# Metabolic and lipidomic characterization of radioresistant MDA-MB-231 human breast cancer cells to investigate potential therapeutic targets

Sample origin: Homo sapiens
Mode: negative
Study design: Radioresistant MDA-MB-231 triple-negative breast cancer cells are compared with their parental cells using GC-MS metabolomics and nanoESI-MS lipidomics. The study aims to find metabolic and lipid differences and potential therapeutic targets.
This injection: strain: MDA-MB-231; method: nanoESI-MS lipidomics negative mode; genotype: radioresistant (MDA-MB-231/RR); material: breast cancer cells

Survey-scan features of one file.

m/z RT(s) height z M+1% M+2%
585.3 26 1.3e4 - - -
563.7 26 1.2e4 - - -
564.0 26 1.3e4 - - -
566.0 26 8.7e3 - - -
565.6 26 9.2e3 - - -
562.4 26 1.1e4 - - -
582.7 26 8.2e3 - - -
566.1 27 9.9e3 - - -
586.6 27 1.0e4 - - -
760.1 27 8.5e3 - - -
885.6 27 1.1e4 - - -
536.6 27 8.8e3 - - -
760.1 27 8.5e3 1 66 -
786.1 27 1.4e4 - - -
584.1 27 1.1e4 - - -
537.1 28 1.3e4 1 39 -
788.7 28 9.2e3 - - -
807.8 28 7.9e3 - - -
786.7 28 1.2e4 - - -
785.5 28 1.1e4 - - -
612.1 28 7.9e3 - - -
564.1 28 1.3e4 - - -
608.9 28 7.8e3 - - -
747.6 28 8.2e3 - - -
747.5 28 7.9e3 - - -
608.2 28 7.7e3 - - -
808.3 28 7.6e3 - - -
610.2 28 8.1e3 - - -
885.5 29 1.0e4 - - -
586.6 29 1.0e4 - - -
566.3 29 8.0e3 - - -
594.3 29 1.1e4 1 59 -
788.5 29 1.1e4 - - -
609.2 29 7.6e3 - - -
565.1 29 1.5e4 - - -
561.9 29 9.4e3 - - -
594.1 30 1.2e4 - - -
565.3 30 1.4e4 1 47 -
616.0 30 8.8e3 - - -
534.8 30 7.9e3 - - -
563.2 30 1.9e4 - - -
585.2 30 1.4e4 - - -
585.0 30 1.8e4 - - -
537.0 30 1.3e4 - - -
587.3 30 8.9e3 - - -
535.3 30 8.4e3 - - -
786.2 31 1.5e4 - - -
596.2 31 8.3e3 - - -
536.2 31 9.2e3 - - -
563.8 31 1.3e4 - - -
786.2 32 1.3e4 - - -
585.7 32 1.0e4 - - -
586.6 32 8.5e3 - - -
785.7 32 1.3e4 - - -
536.7 32 9.6e3 - - -
562.2 32 1.0e4 - - -
787.4 32 8.8e3 - - -
786.4 32 9.9e3 - - -
566.0 32 8.4e3 - - -
535.1 32 1.0e4 - - -
615.9 32 8.6e3 - - -
787.7 33 8.3e3 - - -
563.3 33 1.5e4 - - -
582.8 33 7.9e3 - - -
807.6 33 8.4e3 - - -
562.4 34 1.1e4 - - -
785.2 34 7.8e3 - - -
562.0 34 9.0e3 - - -
610.5 34 8.9e3 - - -
584.1 34 1.1e4 - - -
786.0 35 1.4e4 - - -
586.9 35 1.0e4 - - -
788.3 35 1.2e4 - - -
718.6 35 7.6e3 - - -
578.0 35 7.7e3 - - -
564.9 35 1.4e4 - - -
566.1 35 1.0e4 - - -
608.3 35 8.4e3 - - -
616.0 35 8.1e3 - - -
585.2 35 1.6e4 - - -
537.0 35 1.3e4 - - -
564.2 35 1.5e4 - - -
584.7 35 1.5e4 - - -
594.1 35 1.1e4 - - -
586.0 35 1.0e4 - - -
562.3 36 1.2e4 - - -
561.0 36 8.5e3 - - -
785.6 36 1.2e4 - - -
787.8 36 9.6e3 - - -
610.2 36 8.4e3 - - -
585.6 36 8.6e3 - - -
562.1 36 9.7e3 - - -
534.7 36 7.6e3 - - -
594.2 36 1.2e4 1 32 -
566.0 36 8.5e3 - - -
608.4 36 7.6e3 - - -
584.2 36 1.2e4 - - -
584.7 36 1.6e4 - - -
537.0 37 1.4e4 - - -
747.6 37 7.9e3 - - -
564.5 37 1.1e4 - - -
536.2 37 8.4e3 - - -
788.4 37 1.2e4 - - -
563.9 37 1.2e4 - - -
608.9 37 7.8e3 - - -
585.0 37 1.6e4 - - -
885.6 37 1.0e4 - - -
563.0 37 1.7e4 - - -
760.2 37 9.4e3 - - -
807.9 38 8.3e3 - - -
558.7 38 7.6e3 - - -
565.3 38 1.2e4 - - -
593.9 38 1.1e4 - - -
535.1 38 1.0e4 - - -
760.4 38 9.6e3 - - -
537.1 39 1.3e4 - - -
585.2 40 1.5e4 - - -
885.6 40 9.1e3 1 70 -
584.8 41 1.8e4 - - -
787.0 41 9.6e3 - - -
561.2 41 7.7e3 - - -
747.6 41 8.8e3 - - -
563.6 41 1.6e4 - - -
586.7 41 8.8e3 - - -
563.0 41 2.0e4 - - -
785.6 41 1.1e4 - - -
586.8 41 1.0e4 1 60 -
594.3 41 9.2e3 - - -
536.8 41 1.2e4 - - -
566.2 41 1.0e4 - - -
535.0 41 9.7e3 - - -
593.9 41 8.6e3 - - -
537.0 42 1.4e4 - - -
610.4 42 9.4e3 - - -
537.2 42 1.1e4 - - -
786.2 42 1.4e4 - - -
788.6 42 1.2e4 - - -
585.3 42 1.3e4 - - -
615.9 42 9.1e3 - - -
578.0 42 8.1e3 - - -
786.3 42 1.1e4 - - -
561.9 42 9.0e3 - - -
582.9 43 8.0e3 - - -
562.7 43 1.4e4 - - -
787.0 43 1.0e4 - - -
559.0 43 9.2e3 - - -
535.4 43 8.0e3 - - -
885.6 43 8.0e3 - - -
807.6 43 9.1e3 - - -
885.6 43 9.0e3 - - -
563.7 44 1.2e4 - - -
787.9 44 1.1e4 - - -
594.1 44 1.3e4 - - -
610.9 44 7.7e3 - - -
536.9 44 1.4e4 1 43 -
565.3 44 1.3e4 - - -
759.9 44 8.2e3 1 69 -
582.5 44 8.4e3 - - -
566.0 45 8.5e3 - - -
608.2 45 7.7e3 - - -
788.5 45 1.2e4 - - -
786.3 45 1.4e4 - - -
594.1 45 1.2e4 - - -
563.9 45 1.2e4 - - -
585.0 45 1.8e4 - - -
578.0 46 8.8e3 - - -
565.1 46 1.3e4 - - -
788.0 46 1.2e4 - - -
563.1 46 2.0e4 - - -
535.1 46 9.5e3 - - -
584.4 47 1.4e4 - - -
562.4 47 9.5e3 - - -
583.3 47 8.3e3 - - -
564.1 47 1.4e4 - - -
785.8 47 1.3e4 - - -
565.0 47 1.5e4 - - -
537.1 47 1.3e4 - - -
565.9 48 9.3e3 - - -
536.3 48 8.0e3 - - -
785.5 48 7.5e3 - - -
586.5 48 8.7e3 - - -
534.9 48 9.3e3 - - -
789.0 48 8.5e3 - - -
596.2 48 8.3e3 - - -
610.4 48 8.4e3 - - -
594.4 48 9.4e3 - - -
563.2 49 1.8e4 - - -
586.4 49 9.9e3 - - -
587.2 49 8.5e3 - - -
788.6 49 1.3e4 - - -
610.4 49 8.4e3 - - -
537.1 49 1.3e4 - - -
594.1 49 1.2e4 - - -
561.0 49 8.0e3 - - -
718.7 49 7.6e3 - - -
885.6 49 9.8e3 - - -
565.3 49 1.2e4 - - -
565.1 49 1.4e4 - - -
760.1 49 8.1e3 - - -
616.0 49 8.2e3 1 47 -
